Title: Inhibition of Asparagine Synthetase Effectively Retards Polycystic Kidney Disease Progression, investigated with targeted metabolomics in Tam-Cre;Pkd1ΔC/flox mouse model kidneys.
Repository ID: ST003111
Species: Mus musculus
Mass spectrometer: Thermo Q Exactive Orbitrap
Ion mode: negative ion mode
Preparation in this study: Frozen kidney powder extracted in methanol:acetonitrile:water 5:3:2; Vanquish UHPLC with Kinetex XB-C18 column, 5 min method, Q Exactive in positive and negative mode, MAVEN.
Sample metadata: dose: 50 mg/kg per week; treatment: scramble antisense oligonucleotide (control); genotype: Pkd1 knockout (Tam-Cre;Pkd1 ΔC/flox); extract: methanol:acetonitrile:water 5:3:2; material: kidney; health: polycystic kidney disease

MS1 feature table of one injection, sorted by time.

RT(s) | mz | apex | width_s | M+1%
157 | 671.565 | 1.1e5 | 2 | -
157 | 892.607 | 7.6e4 | 2 | -
157 | 171.066 | 7.2e4 | 7 | -
157 | 315.145 | 6.5e4 | 2 | -
157 | 761.535 | 5.5e4 | 2 | -
157 | 157.087 | 1.5e5 | 2 | -
157 | 171.139 | 1.4e5 | 3 | -
157 | 160.943 | 8.7e4 | 16 | -
157 | 389.342 | 8.1e4 | 4 | -
157 | 486.273 | 6.6e4 | 5 | -
157 | 459.351 | 1.1e5 | 4 | -
157 | 417.322 | 8.8e4 | 2 | -
157 | 213.150 | 7.7e4 | 4 | -
157 | 273.134 | 7.5e4 | 10 | -
157 | 405.304 | 7.3e4 | 4 | -
157 | 85.949 | 6.7e4 | 2 | -
157 | 461.348 | 6.3e4 | 2 | -
157 | 185.046 | 6.2e4 | 3 | -
157 | 867.467 | 5.7e4 | 4 | -
157 | 242.176 | 5.6e4 | 2 | -
158 | 593.373 | 5.1e5 | 5 | -
158 | 869.555 | 4.0e5 | 4 | 57
158 | 97.328 | 2.3e5 | 5 | -
158 | 775.541 | 2.2e5 | 2 | -
158 | 391.289 | 1.4e5 | 4 | -
158 | 780.518 | 1.4e5 | 4 | -
158 | 128.035 | 9.5e4 | 16 | -
158 | 741.527 | 7.1e4 | 4 | -
158 | 809.518 | 7.0e4 | 1 | -
158 | 561.438 | 6.7e4 | 2 | -
158 | 417.305 | 5.6e4 | 3 | -
158 | 99.926 | 2.9e5 | 6 | -
158 | 765.527 | 2.3e5 | 3 | -
158 | 241.217 | 2.1e5 | 2 | -
158 | 413.291 | 1.4e5 | 2 | -
158 | 792.531 | 1.1e5 | 5 | 80
158 | 285.244 | 9.1e4 | 3 | -
158 | 614.563 | 8.1e4 | 4 | -
158 | 115.004 | 7.8e4 | 3 | -
158 | 405.286 | 7.1e4 | 8 | -
158 | 164.021 | 6.9e4 | 6 | -
158 | 571.513 | 6.5e4 | 2 | -
158 | 591.321 | 6.5e4 | 3 | -
158 | 849.566 | 6.4e4 | 4 | -
158 | 481.302 | 6.0e4 | 3 | -
158 | 87.009 | 3.1e5 | 58 | -
158 | 285.083 | 7.2e4 | 12 | -
158 | 451.325 | 6.7e4 | 6 | -
158 | 501.399 | 6.4e4 | 3 | -
158 | 96.009 | 5.9e4 | 3 | -
158 | 389.293 | 5.4e5 | 5 | 9
158 | 136.863 | 1.5e5 | 1 | -
158 | 866.465 | 9.2e4 | 2 | -
158 | 389.266 | 7.7e4 | 2 | -
158 | 521.387 | 7.0e4 | 8 | -
158 | 103.040 | 6.8e4 | 8 | -
158 | 398.336 | 6.4e4 | 2 | -
158 | 201.113 | 5.8e4 | 4 | -
159 | 83.025 | 6.7e5 | 1 | -
159 | 265.217 | 3.2e5 | 2 | 26
159 | 201.957 | 2.0e5 | 15 | -
159 | 585.365 | 1.6e5 | 2 | -
159 | 313.238 | 1.2e5 | 1 | -
159 | 595.513 | 9.5e4 | 1 | -
159 | 461.312 | 9.5e4 | 1 | -
159 | 389.346 | 8.4e4 | 2 | -
159 | 389.282 | 7.5e4 | 2 | -
159 | 199.170 | 7.3e4 | 3 | -
159 | 165.041 | 7.1e4 | 5 | -
159 | 714.508 | 6.9e4 | 6 | -
159 | 299.150 | 6.6e4 | 11 | -
159 | 175.061 | 6.3e4 | 4 | -
159 | 245.067 | 5.5e4 | 6 | -
159 | 98.395 | 4.0e5 | 2 | -
159 | 538.377 | 9.6e4 | 6 | -
159 | 724.988 | 7.8e4 | 8 | -
159 | 551.363 | 6.6e4 | 4 | -
159 | 404.328 | 6.3e4 | 5 | -
159 | 297.244 | 2.4e5 | 2 | -
159 | 85.030 | 7.0e4 | 6 | -
159 | 865.579 | 5.6e4 | 4 | -
160 | 397.332 | 2.2e5 | 4 | -
160 | 123.902 | 1.2e5 | 7 | -
160 | 586.532 | 6.0e4 | 5 | -
160 | 74.025 | 5.6e4 | 2 | -
160 | 83.025 | 5.4e5 | 1 | -
160 | 98.507 | 3.2e5 | 2 | -
160 | 107.923 | 7.8e4 | 3 | -
160 | 315.109 | 6.4e4 | 2 | -
160 | 725.996 | 6.3e4 | 5 | -
160 | 126.965 | 6.8e5 | 62 | -
160 | 103.004 | 1.5e5 | 20 | -
160 | 214.859 | 7.4e4 | 11 | -
160 | 134.897 | 6.6e4 | 2 | -
160 | 222.125 | 7.7e4 | 4 | -
161 | 217.854 | 1.5e5 | 10 | -
161 | 513.355 | 9.0e4 | 4 | -
161 | 159.942 | 1.4e5 | 11 | -
161 | 199.061 | 1.1e5 | 9 | -
161 | 607.474 | 3.3e5 | 1 | 44
161 | 299.259 | 1.9e5 | 2 | -
161 | 298.156 | 1.7e5 | 6 | -
161 | 323.190 | 1.5e5 | 2 | -
161 | 255.088 | 1.4e5 | 1 | -
161 | 70.392 | 1.4e5 | 2 | -
161 | 399.221 | 1.3e5 | 1 | -
161 | 75.808 | 1.0e5 | 1 | -
161 | 724.485 | 8.4e4 | 2 | -
161 | 443.260 | 8.1e4 | 9 | -
161 | 277.184 | 8.0e4 | 4 | -
161 | 189.041 | 7.7e4 | 5 | -
161 | 276.030 | 6.2e4 | 2 | -
161 | 248.080 | 5.9e5 | 4 | -
161 | 88.004 | 4.8e5 | 19 | -
161 | 701.594 | 3.7e5 | 2 | 54
161 | 777.625 | 3.4e5 | 2 | 62
161 | 136.863 | 2.1e5 | 4 | -
161 | 614.358 | 1.5e5 | 5 | -
161 | 796.521 | 1.3e5 | 9 | -
161 | 229.072 | 1.1e5 | 7 | -
161 | 592.364 | 1.0e5 | 4 | -
161 | 213.077 | 1.0e5 | 4 | -
161 | 680.477 | 8.4e4 | 6 | -
161 | 849.565 | 7.4e4 | 2 | -
161 | 761.534 | 7.4e4 | 2 | -
161 | 397.254 | 6.6e4 | 6 | -
161 | 135.971 | 6.5e4 | 5 | -
162 | 99.926 | 3.8e5 | 2 | -
162 | 156.945 | 2.8e5 | 23 | -
162 | 160.937 | 2.0e5 | 8 | -
162 | 241.072 | 1.9e5 | 3 | -
162 | 763.491 | 1.8e5 | 2 | 49
162 | 725.995 | 1.4e5 | 1 | -
162 | 367.270 | 1.2e5 | 25 | -
162 | 847.534 | 1.0e5 | 3 | -
162 | 221.386 | 9.2e4 | 3 | -
162 | 713.494 | 9.0e4 | 6 | -
162 | 126.936 | 8.4e4 | 27 | -
162 | 146.035 | 7.3e4 | 6 | -
162 | 221.082 | 6.8e4 | 1 | -
162 | 330.292 | 6.8e4 | 5 | -
162 | 265.148 | 6.9e5 | 12 | 13
162 | 783.519 | 6.8e5 | 9 | -
162 | 98.618 | 6.5e5 | 2 | -
162 | 693.471 | 6.2e5 | 2 | 43
162 | 799.550 | 6.2e5 | 2 | 35
162 | 173.046 | 6.1e5 | 28 | -
162 | 159.939 | 5.8e5 | 46 | -
162 | 83.025 | 4.3e5 | 2 | -
162 | 236.096 | 4.3e5 | 5 | -
162 | 180.034 | 3.7e5 | 33 | -
162 | 221.390 | 3.3e5 | 2 | -
162 | 807.519 | 2.5e5 | 5 | 65
162 | 392.284 | 2.5e5 | 6 | -
162 | 912.568 | 2.3e5 | 2 | 37
162 | 823.549 | 2.3e5 | 2 | 65
162 | 781.502 | 2.3e5 | 2 | -
162 | 441.263 | 2.2e5 | 8 | -
162 | 767.514 | 1.8e5 | 9 | -
162 | 723.479 | 1.7e5 | 4 | -
162 | 780.518 | 1.6e5 | 2 | -
162 | 221.640 | 1.5e5 | 2 | -
162 | 194.049 | 1.4e5 | 7 | -
162 | 797.533 | 1.4e5 | 3 | -
162 | 367.272 | 1.2e5 | 3 | -
162 | 591.321 | 1.2e5 | 5 | -
162 | 85.949 | 1.2e5 | 1 | -
162 | 875.493 | 1.2e5 | 4 | -
162 | 196.029 | 1.1e5 | 3 | -
162 | 724.988 | 1.1e5 | 1 | 69
162 | 418.299 | 1.1e5 | 4 | -
162 | 821.534 | 1.1e5 | 4 | -
162 | 704.569 | 1.0e5 | 3 | -
162 | 679.546 | 1.0e5 | 2 | -
162 | 755.486 | 9.3e4 | 4 | -
162 | 133.992 | 9.2e4 | 22 | -
162 | 203.056 | 8.1e4 | 9 | -
162 | 513.365 | 7.4e4 | 2 | -
162 | 389.274 | 7.2e4 | 4 | -
162 | 84.724 | 7.0e4 | 5 | -
162 | 417.211 | 6.7e4 | 4 | -
162 | 405.304 | 5.7e4 | 5 | -
162 | 429.108 | 4.9e5 | 2 | 25
162 | 790.539 | 4.9e5 | 3 | 47
162 | 465.085 | 2.0e5 | 1 | 32
162 | 97.328 | 1.9e5 | 6 | -
162 | 723.497 | 1.5e5 | 4 | -
162 | 199.007 | 1.4e5 | 4 | -
162 | 487.268 | 1.3e5 | 8 | -
162 | 309.174 | 1.1e5 | 6 | -
162 | 777.508 | 9.8e4 | 4 | -
162 | 137.987 | 9.1e4 | 10 | -
162 | 323.259 | 7.8e4 | 2 | -
162 | 229.108 | 7.1e4 | 1 | -
162 | 486.273 | 6.9e4 | 9 | -
162 | 107.923 | 6.7e4 | 2 | -
163 | 80.917 | 5.8e5 | 8 | -
163 | 169.051 | 8.1e4 | 16 | -
163 | 669.298 | 7.8e4 | 12 | -
163 | 395.293 | 7.0e4 | 6 | -
163 | 659.544 | 1.7e5 | 2 | -
163 | 526.294 | 7.0e4 | 3 | -
163 | 185.045 | 6.1e4 | 5 | -
164 | 327.180 | 8.9e4 | 6 | -
164 | 457.317 | 2.5e5 | 2 | -
164 | 375.277 | 8.8e4 | 1 | -
164 | 828.576 | 8.6e4 | 8 | -
164 | 569.329 | 8.3e4 | 11 | -
164 | 405.286 | 5.8e4 | 3 | -
164 | 239.023 | 8.3e4 | 2 | -
164 | 143.035 | 7.1e4 | 2 | -
164 | 213.150 | 6.8e4 | 2 | -
164 | 311.174 | 6.2e4 | 2 | -
164 | 297.243 | 2.7e5 | 2 | -
164 | 389.288 | 1.6e5 | 2 | -
164 | 391.289 | 9.9e4 | 11 | -
164 | 466.310 | 9.2e4 | 5 | -
164 | 199.098 | 5.8e4 | 6 | -
165 | 99.926 | 2.9e5 | 14 | -
165 | 728.613 | 1.8e5 | 2 | -
165 | 301.217 | 1.3e5 | 2 | -
165 | 415.325 | 1.2e5 | 2 | -
165 | 299.150 | 8.1e4 | 6 | -
165 | 369.268 | 7.8e4 | 6 | -
165 | 145.965 | 6.3e4 | 5 | -
165 | 679.548 | 6.1e4 | 2 | -
165 | 240.077 | 5.9e4 | 2 | -
165 | 780.518 | 5.8e4 | 3 | -
165 | 301.129 | 5.6e4 | 3 | -
165 | 106.041 | 3.7e5 | 2 | -
165 | 727.610 | 2.3e5 | 2 | -
165 | 369.301 | 1.0e5 | 2 | -
165 | 390.330 | 8.0e4 | 3 | -
165 | 430.215 | 7.9e4 | 7 | -
165 | 299.223 | 7.2e4 | 2 | -
165 | 725.997 | 6.4e4 | 2 | -
165 | 175.061 | 5.7e4 | 5 | -
165 | 164.021 | 5.4e4 | 4 | -
165 | 136.863 | 1.9e5 | 4 | -
165 | 349.205 | 1.8e5 | 2 | -
165 | 159.942 | 1.2e5 | 9 | -
165 | 134.047 | 9.9e4 | 5 | -
165 | 559.422 | 8.8e4 | 1 | -
165 | 687.578 | 7.5e4 | 1 | -
165 | 509.261 | 7.3e4 | 2 | -
165 | 794.531 | 7.1e4 | 2 | -
165 | 185.118 | 7.1e4 | 2 | -
166 | 365.247 | 1.5e5 | 2 | -
166 | 136.965 | 6.3e4 | 5 | -
166 | 99.020 | 5.9e4 | 4 | -
166 | 217.072 | 8.0e4 | 6 | -
166 | 784.522 | 3.3e5 | 10 | 28
166 | 82.834 | 1.6e5 | 4 | -
166 | 136.893 | 7.6e4 | 11 | -
166 | 82.946 | 7.4e4 | 3 | -
166 | 277.051 | 7.0e4 | 5 | -
166 | 269.212 | 6.3e4 | 1 | -
167 | 476.278 | 1.9e5 | 6 | -
167 | 612.529 | 7.9e4 | 1 | -
167 | 397.254 | 6.4e4 | 2 | -
167 | 753.625 | 4.9e5 | 2 | 55
167 | 67.726 | 2.8e5 | 2 | -
167 | 441.341 | 2.4e5 | 2 | 22
167 | 315.210 | 2.1e5 | 2 | -
167 | 325.238 | 1.5e5 | 2 | -
167 | 361.236 | 1.3e5 | 1 | -
167 | 687.506 | 1.3e5 | 2 | -
167 | 866.464 | 1.1e5 | 3 | -
167 | 585.438 | 1.1e5 | 2 | -
167 | 637.560 | 1.1e5 | 1 | -
167 | 69.808 | 9.5e4 | 1 | -
167 | 67.837 | 8.7e4 | 2 | -
167 | 375.221 | 3.4e5 | 2 | 23
167 | 559.473 | 3.1e5 | 1 | 41
167 | 136.863 | 1.6e5 | 4 | -
167 | 659.544 | 1.4e5 | 2 | 49
167 | 317.207 | 1.1e5 | 1 | -
167 | 287.114 | 1.1e5 | 3 | -
167 | 389.274 | 7.5e4 | 2 | -
167 | 365.225 | 6.8e4 | 2 | -
167 | 519.318 | 5.7e4 | 2 | -
167 | 83.025 | 5.1e5 | 1 | -
167 | 411.348 | 1.2e5 | 2 | -
167 | 257.103 | 1.1e5 | 14 | -
168 | 117.056 | 1.1e5 | 16 | -
168 | 128.035 | 9.6e4 | 10 | -
168 | 135.042 | 9.3e4 | 2 | -
168 | 151.040 | 8.2e4 | 9 | -
168 | 174.049 | 6.0e4 | 5 | -
168 | 245.067 | 5.5e4 | 2 | -
168 | 239.060 | 2.3e5 | 2 | -
168 | 355.264 | 9.2e4 | 1 | -
168 | 223.028 | 8.2e4 | 3 | -
168 | 477.282 | 8.1e4 | 3 | -
168 | 724.485 | 6.6e4 | 4 | 67
168 | 870.619 | 6.4e4 | 5 | -
168 | 128.933 | 5.7e4 | 3 | -
168 | 330.292 | 5.6e4 | 4 | -
168 | 789.527 | 2.1e5 | 13 | -
168 | 902.522 | 1.3e5 | 6 | -
168 | 313.079 | 1.1e5 | 3 | -
168 | 613.396 | 1.1e5 | 3 | -
168 | 243.087 | 1.1e5 | 18 | -
168 | 725.996 | 1.1e5 | 3 | -
168 | 337.205 | 1.0e5 | 2 | -
168 | 612.386 | 9.8e4 | 5 | -
168 | 679.547 | 9.7e4 | 6 | -
168 | 716.613 | 9.0e4 | 2 | -
168 | 471.333 | 8.3e4 | 2 | -
168 | 237.099 | 8.1e4 | 2 | -
168 | 387.294 | 8.0e4 | 12 | -
168 | 185.118 | 7.7e4 | 5 | -
168 | 85.171 | 7.1e4 | 40 | -
168 | 201.113 | 6.9e4 | 8 | -
168 | 375.308 | 8.2e4 | 3 | -
168 | 513.366 | 5.7e4 | 3 | -
169 | 299.259 | 3.3e5 | 2 | 24
169 | 117.932 | 1.2e5 | 2 | -
169 | 389.282 | 8.2e4 | 2 | -
169 | 171.066 | 8.0e4 | 7 | -
169 | 712.488 | 6.7e4 | 4 | -
169 | 655.456 | 6.3e4 | 2 | -
169 | 189.040 | 5.9e4 | 3 | -
169 | 892.606 | 5.8e4 | 2 | -
169 | 836.538 | 3.3e5 | 5 | 31
169 | 127.001 | 7.4e4 | 15 | -
169 | 393.287 | 5.9e4 | 4 | -
170 | 809.518 | 3.7e5 | 4 | -
170 | 339.327 | 1.3e5 | 7 | -
170 | 521.387 | 1.0e5 | 2 | -
170 | 365.343 | 1.0e5 | 6 | -
170 | 798.537 | 1.0e5 | 5 | -
170 | 390.329 | 8.7e4 | 4 | -
170 | 214.859 | 8.5e4 | 2 | -
170 | 760.513 | 8.3e4 | 18 | -
170 | 271.119 | 8.3e4 | 7 | -
170 | 509.261 | 7.6e4 | 10 | -
170 | 285.098 | 5.8e4 | 9 | -
170 | 561.438 | 5.6e4 | 4 | -
170 | 788.523 | 3.8e5 | 16 | -
170 | 845.611 | 2.9e5 | 9 | 35
170 | 97.328 | 2.0e5 | 15 | -
170 | 804.575 | 9.9e4 | 2 | -
170 | 779.523 | 7.6e4 | 4 | -
170 | 855.595 | 7.2e4 | 2 | -
170 | 217.108 | 6.7e4 | 2 | -
170 | 243.124 | 6.5e4 | 12 | -
170 | 768.546 | 2.6e5 | 18 | 27
170 | 822.537 | 1.3e5 | 2 | -
170 | 259.119 | 1.1e5 | 16 | -
170 | 366.221 | 9.9e4 | 5 | -
170 | 839.563 | 8.7e4 | 9 | -
170 | 822.564 | 8.6e4 | 8 | -
170 | 466.310 | 8.6e4 | 5 | -
170 | 586.532 | 7.5e4 | 1 | -
170 | 724.521 | 6.9e4 | 5 | -
170 | 761.496 | 6.5e4 | 3 | -
170 | 249.153 | 6.1e4 | 8 | -
170 | 365.247 | 4.3e5 | 2 | -
170 | 797.534 | 1.6e5 | 4 | -
170 | 367.244 | 1.3e5 | 2 | -
170 | 433.333 | 1.0e5 | 2 | -
170 | 112.999 | 5.7e4 | 5 | -
170 | 723.497 | 5.6e4 | 2 | -
171 | 118.933 | 6.4e5 | 8 | -
171 | 375.276 | 3.2e5 | 2 | 21
171 | 831.595 | 1.3e5 | 11 | -
171 | 140.986 | 8.3e4 | 12 | -
171 | 794.529 | 7.2e4 | 11 | -
171 | 134.035 | 6.9e4 | 1 | -
171 | 269.212 | 6.8e4 | 2 | -
171 | 521.397 | 6.7e4 | 6 | -
171 | 87.020 | 6.4e4 | 2 | -
171 | 116.926 | 5.8e5 | 4 | -
171 | 201.957 | 2.2e5 | 3 | -
171 | 65.015 | 8.7e4 | 10 | -
171 | 116.922 | 8.0e4 | 7 | -
171 | 133.992 | 7.2e4 | 5 | -
171 | 306.201 | 6.9e4 | 6 | -
171 | 223.118 | 6.1e4 | 3 | -
171 | 337.205 | 1.8e5 | 2 | -
171 | 464.315 | 1.6e5 | 8 | -
171 | 740.524 | 3.6e5 | 7 | -
171 | 609.528 | 3.4e5 | 2 | 41
171 | 715.610 | 2.5e5 | 2 | 64
171 | 547.422 | 1.3e5 | 2 | -
171 | 404.328 | 9.5e4 | 6 | -
171 | 96.009 | 8.0e4 | 5 | -
171 | 301.129 | 6.9e4 | 1 | -
171 | 481.302 | 6.6e4 | 5 | -
171 | 405.304 | 6.5e4 | 5 | -
171 | 185.046 | 5.6e4 | 2 | -
171 | 323.220 | 5.5e4 | 2 | -
172 | 635.544 | 5.3e5 | 2 | 48
172 | 805.579 | 9.7e4 | 2 | -
172 | 551.362 | 7.0e4 | 8 | -
172 | 444.245 | 6.5e4 | 3 | -
172 | 229.144 | 5.4e4 | 4 | -
172 | 114.935 | 5.4e4 | 2 | -
172 | 821.534 | 1.7e5 | 4 | -
